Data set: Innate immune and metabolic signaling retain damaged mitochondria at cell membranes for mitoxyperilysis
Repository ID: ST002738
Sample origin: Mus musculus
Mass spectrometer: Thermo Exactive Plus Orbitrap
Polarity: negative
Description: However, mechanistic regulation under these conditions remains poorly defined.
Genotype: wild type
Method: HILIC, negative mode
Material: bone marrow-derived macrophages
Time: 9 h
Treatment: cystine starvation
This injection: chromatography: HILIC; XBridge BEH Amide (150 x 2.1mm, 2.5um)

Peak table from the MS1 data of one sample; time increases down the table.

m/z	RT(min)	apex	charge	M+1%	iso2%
341.026	18.63	1.3e5	-	-	-
141.054	18.63	8.4e4	-	-	-
390.001	18.63	4.8e4	-	-	-
611.993	18.63	4.4e4	-	-	-
467.035	18.67	9.7e5	-	-	-
549.037	18.67	7.8e5	-	-	-
270.070	18.67	5.2e5	-	-	-
82.003	18.67	4.1e5	-	-	-
275.088	18.67	3.2e5	-	-	-
140.972	18.67	2.5e5	-	-	-
839.051	18.67	2.1e5	-	-	-
817.033	18.67	1.7e5	-	-	-
857.002	18.67	1.4e5	-	-	-
284.125	18.67	1.2e5	-	-	-
170.044	18.67	1.1e5	-	-	-
97.146	18.67	4.9e4	-	-	-
188.068	18.71	1.0e6	-	-	-
326.170	18.71	6.8e5	1	23	-
338.066	18.71	4.5e5	-	-	-
141.036	18.71	2.6e5	-	-	-
739.002	18.71	1.7e5	-	-	-
147.946	18.71	1.6e5	-	-	-
724.996	18.71	1.1e5	-	-	-
703.014	18.71	5.6e4	-	-	-
244.166	18.75	6.4e5	-	-	-
490.176	18.75	2.4e5	-	-	-
408.173	18.75	2.3e5	-	-	-
785.018	18.75	2.3e5	2	58	-
264.109	18.75	1.4e5	-	-	-
117.976	18.75	1.2e5	-	-	-
304.964	18.75	4.3e4	-	-	-
446.981	18.79	1.0e6	1	10	-
478.984	18.79	6.5e5	-	-	-
610.989	18.79	6.5e5	-	-	-
855.005	18.79	6.3e5	1	22	-
692.994	18.79	6.2e5	-	-	-
445.988	18.79	3.4e5	-	-	-
363.985	18.79	3.3e5	-	-	-
826.020	18.79	2.9e5	-	-	-
609.996	18.79	2.9e5	-	-	-
261.073	18.79	2.9e5	-	-	-
123.902	18.79	2.7e5	-	-	-
480.984	18.79	2.2e5	-	-	-
477.987	18.79	1.5e5	-	-	-
365.982	18.79	1.5e5	-	-	-
215.010	18.79	6.0e4	-	-	-
773.001	18.83	6.4e5	1	27	-
490.227	18.83	4.8e5	-	-	-
91.633	18.83	2.1e5	-	-	-
236.971	18.83	1.9e5	-	-	-
144.025	18.83	1.8e5	-	-	-
374.006	18.83	1.4e5	-	-	-
74.024	18.83	1.3e5	-	-	-
398.982	18.83	1.2e5	-	-	-
141.042	18.83	1.2e5	-	-	-
756.504	18.83	5.2e4	-	-	-
97.027	18.86	1.7e5	-	-	-
141.052	18.86	1.5e5	-	-	-
642.992	18.86	1.3e5	-	-	-
567.007	18.86	1.0e5	-	-	-
346.112	18.86	9.9e4	-	-	-
304.882	18.86	4.1e4	-	-	-
341.147	18.90	5.4e5	-	-	-
423.149	18.90	3.0e5	-	-	-
140.973	18.90	2.7e5	-	-	-
505.153	18.90	2.3e5	-	-	-
247.057	18.90	2.1e5	-	-	-
821.006	18.90	1.1e5	-	-	-
140.994	18.90	9.9e4	-	-	-
211.061	18.90	4.1e4	-	-	-
141.035	18.94	5.0e5	-	-	-
141.000	18.94	4.8e5	-	-	-
82.003	18.94	3.0e5	-	-	-
211.084	18.94	2.7e5	-	-	-
587.156	18.94	1.7e5	-	-	-
305.081	18.94	1.1e5	-	-	-
386.948	18.94	9.1e4	-	-	-
529.988	18.94	8.7e4	-	-	-
304.968	18.94	7.8e4	-	-	-
141.061	18.98	2.7e5	-	-	-
255.233	18.98	1.7e5	-	-	-
374.014	18.98	1.6e5	-	-	-
180.957	18.98	1.0e5	-	-	-
129.092	18.98	1.0e5	-	-	-
827.021	18.98	5.1e4	-	-	-
168.028	18.98	4.5e4	-	-	-
241.094	18.98	4.3e4	-	-	-
394.986	18.98	4.0e4	-	-	-
559.992	18.98	3.3e4	-	-	-
402.995	19.02	8.1e5	-	-	-
644.974	19.02	4.2e5	-	-	-
726.978	19.02	2.8e5	-	-	-
351.993	19.02	2.8e5	-	-	-
289.009	19.02	2.5e5	-	-	-
113.024	19.02	2.2e5	-	-	-
342.200	19.02	9.3e4	-	-	-
140.978	19.02	4.0e4	-	-	-
396.981	19.06	3.8e5	-	-	-
319.014	19.06	2.2e5	-	-	-
236.078	19.06	1.7e5	-	-	-
